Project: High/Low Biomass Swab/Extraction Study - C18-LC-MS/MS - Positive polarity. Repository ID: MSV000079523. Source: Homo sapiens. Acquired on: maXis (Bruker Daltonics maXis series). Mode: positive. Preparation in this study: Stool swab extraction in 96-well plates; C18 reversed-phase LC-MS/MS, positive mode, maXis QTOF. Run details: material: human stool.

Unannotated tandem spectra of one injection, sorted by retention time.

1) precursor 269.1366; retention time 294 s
269.1392; I=100 / 105.0328; I=63 / 252.0952; I=40 / 163.0647; I=36 / 186.1149; I=34 / 257.1362; I=33 / 99.0801; I=32 / 177.0944; I=32 / 136.0059; I=31 / 174.0517; I=31 / 245.0768; I=30 / 250.0758; I=30 / 250.1513; I=29 / 223.1317; I=29 / 233.0884; I=29 / 172.9779; I=28 / 121.1070; I=26 / 199.1486; I=26 / 257.0692; I=26 / 149.9862; I=25 / 167.0648; I=24 / 247.0917; I=24 / 187.1171; I=23 / 194.0887; I=22 / 154.8337; I=21 / 217.1026; I=21 / 259.1487; I=21 / 181.0854; I=21

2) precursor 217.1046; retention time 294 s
105.0324; I=100 / 197.0189; I=46 / 179.0045; I=40 / 175.0788; I=39 / 195.0526; I=39 / 89.9102; I=35 / 137.1026; I=34 / 127.0126; I=33 / 136.0732; I=33 / 160.9881; I=33 / 158.0815; I=32 / 188.1056; I=32 / 204.1031; I=32 / 181.0559; I=32 / 133.9683; I=31 / 176.0930; I=31 / 203.1130; I=31 / 204.0548; I=30 / 163.0114; I=29 / 157.0558; I=25 / 165.0101; I=25 / 166.1179; I=22 / 199.1738; I=21 / 171.1445; I=20 / 177.9765; I=19 / 203.0478; I=18 / 173.8996; I=17 / 212.9540; I=11

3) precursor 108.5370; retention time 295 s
98.5097; I=100 / 99.5318; I=53 / 96.5083; I=49 / 97.5119; I=49 / 96.8465; I=44

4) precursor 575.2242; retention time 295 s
337.1042; I=100 / 261.1086; I=54 / 365.1355; I=50 / 338.1046; I=23 / 502.2637; I=17 / 439.1954; I=16 / 323.2159; I=13 / 433.0794; I=13 / 434.0896; I=13 / 572.2791; I=13 / 125.0941; I=12 / 561.7690; I=12 / 148.1194; I=12 / 427.1090; I=12 / 262.1089; I=12 / 367.8860; I=12 / 413.1520; I=11 / 437.2227; I=11 / 325.1597; I=11 / 433.9487; I=11 / 551.1370; I=11 / 363.2118; I=11 / 476.2320; I=11 / 504.9318; I=11 / 573.6782; I=11 / 151.0031; I=11 / 319.0083; I=11 / 125.0617; I=10

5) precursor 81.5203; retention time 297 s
79.0183; I=100

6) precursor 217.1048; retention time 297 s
217.1073; I=100 / 160.9888; I=49 / 146.0627; I=28 / 185.1098; I=25 / 196.1075; I=24 / 125.0526; I=23 / 189.0829; I=21 / 195.1092; I=20 / 179.0009; I=19 / 97.9887; I=19 / 190.0986; I=19 / 105.0350; I=18 / 162.0101; I=18 / 197.0748; I=18 / 95.0490; I=18 / 188.1191; I=17 / 159.0628; I=16 / 204.1427; I=16 / 184.0078; I=16 / 195.0426; I=15 / 213.0379; I=14 / 194.0748; I=13 / 105.0816; I=12 / 180.9782; I=12 / 197.0022; I=8 / 210.1344; I=5

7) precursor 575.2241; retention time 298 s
337.1030; I=100 / 261.1066; I=56 / 365.1399; I=28 / 338.1075; I=25 / 262.1126; I=22 / 265.1412; I=20 / 286.1452; I=16 / 363.2086; I=16 / 166.1024; I=14 / 171.1022; I=14 / 572.2888; I=13 / 433.2120; I=13 / 413.1967; I=13 / 96.0558; I=12 / 199.1204; I=12 / 525.6555; I=12 / 336.2191; I=12 / 428.2358; I=12 / 139.1095; I=11 / 281.2727; I=11 / 161.0954; I=11 / 355.1585; I=11 / 106.0643; I=11 / 328.1567; I=11 / 362.0749; I=11 / 556.3491; I=11 / 519.1618; I=11 / 559.1993; I=10

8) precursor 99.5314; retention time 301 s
97.0335; I=100 / 79.0181; I=65 / 96.9190; I=22

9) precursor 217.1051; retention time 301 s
217.1046; I=100 / 195.1145; I=61 / 99.8653; I=33 / 207.0590; I=31 / 195.0958; I=28 / 105.0337; I=28 / 168.1019; I=26 / 194.0636; I=26 / 195.0480; I=26 / 177.1048; I=25 / 79.9629; I=24 / 126.9699; I=23 / 180.0326; I=23 / 189.0392; I=22 / 123.0885; I=22 / 197.0138; I=22 / 211.9598; I=22 / 199.9938; I=19 / 204.1228; I=19 / 164.0282; I=19 / 165.0892; I=18 / 174.9971; I=17 / 191.0125; I=17 / 160.9893; I=17 / 202.1138; I=15 / 209.0722; I=12 / 161.0120; I=10 / 190.1260; I=10

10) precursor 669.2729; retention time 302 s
669.2778; I=100 / 610.0229; I=42 / 521.1342; I=38 / 105.0368; I=37 / 165.0713; I=37 / 416.1196; I=36 / 646.1588; I=35 / 567.3481; I=34 / 530.0679; I=33 / 489.2220; I=33 / 166.1023; I=32 / 366.6631; I=32 / 353.2028; I=32 / 519.4653; I=31 / 372.1964; I=31 / 550.2740; I=30 / 633.3807; I=30 / 427.3064; I=29 / 658.3348; I=29 / 309.9544; I=29 / 661.3582; I=29 / 253.1599; I=28 / 268.1485; I=28 / 334.1007; I=28 / 609.2591; I=28 / 667.4567; I=28 / 403.2466; I=27 / 637.4803; I=27

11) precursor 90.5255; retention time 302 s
88.0236; I=100 / 79.0179; I=43 / 80.0144; I=14 / 82.0223; I=12

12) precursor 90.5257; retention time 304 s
88.0233; I=100 / 79.0169; I=63 / 87.0043; I=21

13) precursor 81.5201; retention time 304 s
79.0180; I=100 / 79.1153; I=10

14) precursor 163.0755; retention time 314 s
105.0281; I=100 / 83.0863; I=46 / 126.9856; I=39 / 152.0579; I=39 / 139.9855; I=34 / 143.9928; I=32 / 95.0820; I=30 / 116.0025; I=30 / 122.9848; I=26 / 121.9748; I=25 / 110.9704; I=21 / 122.0187; I=19 / 105.0979; I=13 / 147.1049; I=9 / 130.0418; I=3

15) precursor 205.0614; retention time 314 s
148.0613; I=100 / 130.0849; I=63 / 173.0875; I=62 / 155.0934; I=46 / 83.0881; I=45 / 181.0289; I=44 / 143.9987; I=43 / 120.0828; I=40 / 193.0954; I=39 / 195.0497; I=39 / 187.0217; I=36 / 170.0122; I=35 / 181.0824; I=32 / 175.0286; I=30 / 179.0016; I=26 / 189.0172; I=26 / 164.9844; I=23 / 156.0084; I=20 / 186.0197; I=18 / 187.9227; I=17 / 105.0332; I=8

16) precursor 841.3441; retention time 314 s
841.3452; I=100 / 781.3236; I=47 / 219.1225; I=44 / 722.3163; I=37 / 782.3489; I=36 / 661.2901; I=30 / 782.3199; I=30 / 339.2040; I=29 / 354.0913; I=29 / 839.4590; I=26 / 261.1108; I=26 / 590.6595; I=26 / 652.9943; I=26 / 378.6681; I=25 / 421.1880; I=25 / 251.1740; I=25 / 538.5421; I=25 / 669.6978; I=25 / 637.1790; I=24 / 369.2448; I=23 / 551.1696; I=23 / 567.0071; I=23 / 642.3183; I=23 / 782.6816; I=23 / 173.1372; I=23 / 753.2338; I=23 / 173.0901; I=23 / 221.1283; I=23

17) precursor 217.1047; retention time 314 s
217.1042; I=100 / 195.0496; I=74 / 175.1259; I=47 / 194.1021; I=40 / 111.1182; I=35 / 184.0940; I=33 / 183.1026; I=31 / 199.0614; I=28 / 197.0114; I=27 / 160.9913; I=26 / 176.0981; I=26 / 109.0623; I=25 / 130.1098; I=25 / 139.0766; I=25 / 133.9684; I=24 / 104.9919; I=21 / 174.9970; I=20 / 105.0345; I=19 / 178.9987; I=19 / 204.0574; I=17 / 203.1099; I=14 / 184.0428; I=11 / 157.0830; I=7

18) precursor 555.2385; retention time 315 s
555.2419; I=100 / 173.1329; I=34 / 174.1353; I=27 / 365.1314; I=22 / 131.0845; I=21 / 337.1026; I=19 / 496.2215; I=17 / 435.1949; I=16 / 495.2207; I=15 / 336.1714; I=15 / 552.4209; I=15 / 352.2155; I=14 / 123.0950; I=14 / 464.1906; I=14 / 549.7279; I=14 / 200.1033; I=14 / 233.1444; I=14 / 271.8758; I=14 / 239.1245; I=13 / 346.2152; I=13 / 511.9878; I=13 / 487.1534; I=13 / 531.5057; I=13 / 441.0846; I=13 / 211.0632; I=12 / 251.1643; I=12 / 269.0540; I=12 / 377.1450; I=12

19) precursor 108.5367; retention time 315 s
98.5136; I=100 / 97.5325; I=37 / 98.6371; I=7 / 106.7389; I=3

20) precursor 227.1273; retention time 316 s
149.0599; I=100 / 115.0963; I=77 / 143.9978; I=69 / 201.0551; I=54 / 227.1253; I=53 / 105.0367; I=45 / 114.0908; I=44 / 111.0751; I=41 / 224.1125; I=41 / 93.0706; I=39 / 217.1169; I=38 / 162.0073; I=37 / 83.0874; I=36 / 99.0444; I=36 / 151.1106; I=35 / 203.9806; I=35 / 148.0274; I=33 / 107.0472; I=32 / 209.1239; I=32 / 152.1167; I=29 / 180.0138; I=28 / 206.0228; I=27 / 125.0997; I=27 / 116.0025; I=26 / 144.1012; I=26 / 185.0880; I=25 / 158.0113; I=24 / 125.0616; I=19

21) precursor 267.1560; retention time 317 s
267.1547; I=100 / 172.0909; I=19 / 181.8591; I=19 / 169.1293; I=17 / 179.1027; I=15 / 183.0004; I=15 / 99.0483; I=15 / 143.8818; I=15 / 183.1080; I=14 / 186.1152; I=14 / 163.1076; I=14 / 244.9240; I=13 / 173.1006; I=12 / 154.1267; I=12 / 239.0908; I=12 / 248.0798; I=12 / 227.2036; I=11 / 254.0748; I=11 / 155.0191; I=10 / 249.1111; I=10 / 94.0668; I=10 / 231.1374; I=10 / 251.1581; I=10 / 174.0986; I=10 / 151.1448; I=9 / 101.0629; I=9

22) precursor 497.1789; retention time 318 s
497.1778; I=100 / 262.1098; I=25 / 261.1070; I=25 / 233.0853; I=25 / 381.0965; I=22 / 97.0991; I=20 / 186.1201; I=19 / 464.3708; I=19 / 337.0652; I=18 / 464.4180; I=17 / 477.3346; I=17 / 105.0694; I=16 / 161.1306; I=16 / 179.0708; I=16 / 205.0953; I=16 / 268.1190; I=15 / 375.1363; I=15 / 172.0950; I=15 / 429.1247; I=15 / 443.0328; I=14 / 494.4079; I=14 / 211.1702; I=14 / 350.9184; I=14 / 455.1797; I=14 / 164.1198; I=13 / 326.0637; I=13 / 376.2924; I=13 / 192.1131; I=13

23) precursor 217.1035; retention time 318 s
217.1024; I=100 / 195.0485; I=36 / 182.1193; I=32 / 105.0321; I=30 / 194.1079; I=26 / 204.0511; I=24 / 185.0854; I=23 / 137.0768; I=23 / 195.1147; I=23 / 198.0248; I=23 / 179.0048; I=22 / 183.1053; I=22 / 197.0130; I=22 / 214.0547; I=22 / 173.0274; I=21 / 196.1297; I=20 / 205.0526; I=20 / 149.0524; I=19 / 152.0407; I=18 / 209.1325; I=18 / 187.0978; I=16 / 183.1430; I=13 / 80.9204; I=11 / 161.9898; I=11 / 181.0182; I=4 / 188.9407; I=3

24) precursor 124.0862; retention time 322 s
124.0887; I=100 / 109.0373; I=27 / 82.0205; I=16 / 106.0621; I=14

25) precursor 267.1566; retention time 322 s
267.1551; I=100 / 239.1215; I=31 / 139.1117; I=29 / 125.0549; I=28 / 207.9811; I=28 / 238.2584; I=26 / 135.0775; I=26 / 249.1362; I=26 / 233.1443; I=22 / 167.1776; I=21 / 251.1991; I=21 / 261.0689; I=21 / 134.0581; I=21 / 141.0932; I=21 / 178.0320; I=21 / 185.9925; I=20 / 227.1557; I=19 / 237.1273; I=19 / 243.9200; I=19 / 167.9883; I=18 / 221.1844; I=18 / 111.1170; I=18 / 152.0579; I=18 / 252.2306; I=18 / 239.1431; I=16 / 186.1119; I=16 / 105.9598; I=16 / 245.1107; I=14

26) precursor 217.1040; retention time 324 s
217.1056; I=100 / 186.1084; I=59 / 194.1102; I=34 / 105.0318; I=33 / 195.0453; I=32 / 160.9893; I=31 / 198.1815; I=31 / 170.0900; I=30 / 186.1364; I=29 / 197.0217; I=29 / 169.9525; I=28 / 145.0671; I=26 / 87.9452; I=25 / 189.1430; I=24 / 151.9770; I=24 / 102.9686; I=23 / 153.9738; I=21 / 195.0897; I=20 / 202.0883; I=20 / 97.0149; I=20 / 175.1443; I=20 / 175.0917; I=19 / 156.9809; I=19 / 173.0012; I=17 / 179.0043; I=16 / 177.0518; I=16 / 187.0652; I=16 / 158.0813; I=15

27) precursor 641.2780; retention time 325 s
641.2757; I=100 / 581.2513; I=64 / 199.1500; I=60 / 521.2325; I=22 / 582.2451; I=16 / 341.1740; I=14 / 560.2901; I=14 / 639.4944; I=14 / 331.1651; I=14 / 342.9786; I=14 / 485.6891; I=14 / 582.2808; I=14 / 365.1416; I=13 / 456.0750; I=13 / 173.1293; I=12 / 172.0923; I=12 / 352.2492; I=12 / 522.2274; I=12 / 329.1315; I=12 / 461.2102; I=12 / 581.2059; I=12 / 265.1452; I=11 / 393.1614; I=11 / 582.4783; I=11 / 534.6089; I=11 / 225.1256; I=11 / 296.9021; I=11 / 337.1101; I=11

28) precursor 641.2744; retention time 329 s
641.2749; I=100 / 199.1492; I=22 / 365.1308; I=16 / 639.3938; I=15 / 547.4788; I=15 / 181.2349; I=15 / 269.0052; I=14 / 331.1633; I=14 / 401.1866; I=14 / 625.3350; I=14 / 276.9941; I=13 / 572.0505; I=13 / 414.1951; I=13 / 585.2261; I=13 / 323.1192; I=13 / 359.0656; I=13 / 369.1912; I=13 / 161.0952; I=13 / 309.1846; I=13 / 370.2884; I=13 / 337.1126; I=12 / 586.5640; I=12 / 605.4543; I=12 / 639.3271; I=12 / 257.1389; I=12 / 361.1369; I=12 / 367.1845; I=12 / 341.1501; I=12

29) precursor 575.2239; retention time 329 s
337.1054; I=100 / 261.1119; I=49 / 365.1367; I=47 / 366.1398; I=32 / 338.1085; I=16 / 533.1939; I=15 / 228.1726; I=13 / 461.2440; I=12 / 554.2870; I=11 / 227.1586; I=11 / 407.0440; I=10 / 555.3690; I=10 / 343.1553; I=10 / 541.3369; I=10 / 517.3192; I=10 / 182.1058; I=10 / 275.1508; I=10 / 512.0645; I=10 / 191.1003; I=9 / 573.4398; I=9 / 518.3055; I=9 / 323.1013; I=9 / 341.2465; I=9 / 359.0543; I=9 / 472.1577; I=9 / 490.2521; I=9 / 265.1419; I=9 / 347.1370; I=9

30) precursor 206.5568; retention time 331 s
105.0332; I=100 / 195.0477; I=48 / 178.9997; I=44 / 160.9921; I=26 / 204.0531; I=20 / 197.0092; I=14 / 186.0462; I=14 / 106.0539; I=11 / 106.0352; I=11 / 198.0191; I=11 / 196.0551; I=10 / 108.0844; I=9 / 197.0512; I=9 / 184.1876; I=8 / 91.9958; I=8 / 163.0492; I=8 / 157.0032; I=7 / 150.9834; I=7 / 77.0405; I=7 / 97.1010; I=7 / 78.0437; I=6 / 162.0051; I=6 / 142.9389; I=6 / 84.0550; I=6 / 182.9680; I=6 / 182.9896; I=6 / 204.9707; I=6 / 161.9995; I=6
